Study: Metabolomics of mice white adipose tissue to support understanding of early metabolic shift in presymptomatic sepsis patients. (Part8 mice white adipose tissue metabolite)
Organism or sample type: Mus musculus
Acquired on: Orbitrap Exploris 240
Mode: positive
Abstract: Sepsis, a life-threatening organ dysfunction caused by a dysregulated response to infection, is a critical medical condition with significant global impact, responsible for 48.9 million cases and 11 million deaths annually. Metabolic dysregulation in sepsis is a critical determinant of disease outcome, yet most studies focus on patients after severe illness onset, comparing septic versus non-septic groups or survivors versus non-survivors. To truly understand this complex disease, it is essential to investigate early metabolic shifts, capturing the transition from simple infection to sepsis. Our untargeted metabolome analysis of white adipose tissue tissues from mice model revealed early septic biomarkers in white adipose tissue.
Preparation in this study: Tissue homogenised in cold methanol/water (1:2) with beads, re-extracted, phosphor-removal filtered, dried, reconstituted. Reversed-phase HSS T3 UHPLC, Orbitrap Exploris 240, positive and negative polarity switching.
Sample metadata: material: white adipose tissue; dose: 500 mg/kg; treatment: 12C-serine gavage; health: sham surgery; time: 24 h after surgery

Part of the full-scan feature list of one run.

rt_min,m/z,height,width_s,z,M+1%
12.08,67.054,6.6e4,7,-,-
12.09,554.429,2.7e5,9,1,41
12.09,328.012,7.0e4,6,-,-
12.09,125.032,6.7e4,19,-,-
12.09,533.340,6.5e4,9,-,-
12.09,608.386,5.8e4,7,-,-
12.09,448.350,5.7e4,9,-,-
12.09,628.379,5.5e4,4,-,-
12.10,746.562,1.1e5,6,-,-
12.11,237.221,5.5e4,7,-,-
12.13,388.342,1.4e5,5,-,-
12.13,529.332,7.0e4,3,-,-
12.14,702.537,1.4e5,7,-,-
12.14,267.230,8.9e4,18,-,-
12.14,384.838,5.8e4,10,-,-
12.15,565.855,9.0e4,33,-,-
12.15,202.144,6.4e4,11,-,-
12.15,233.175,6.0e4,30,-,-
12.15,73.969,5.8e4,5,-,-
12.15,601.374,5.5e4,7,-,-
12.16,103.050,8.2e4,7,-,-
12.16,184.144,7.0e4,7,-,-
12.16,240.096,6.5e4,15,-,-
12.16,804.490,6.2e4,14,-,-
12.16,430.389,5.5e4,7,-,-
12.17,359.243,6.6e4,23,-,-
12.17,431.777,6.3e4,9,-,-
12.17,135.080,5.9e4,9,-,-
12.17,538.539,5.6e4,9,-,-
12.18,510.400,2.5e5,10,1,35
12.18,237.185,6.6e4,25,-,-
12.18,257.248,6.2e4,6,-,-
12.19,658.510,2.0e5,8,1,30
12.19,144.983,8.1e4,66,-,-
12.19,549.507,7.3e4,10,-,-
12.19,193.159,6.0e4,5,-,-
12.20,253.143,7.4e4,19,-,-
12.20,440.267,6.6e4,4,-,-
12.20,632.277,6.1e4,10,-,-
12.21,469.295,9.2e4,49,-,-
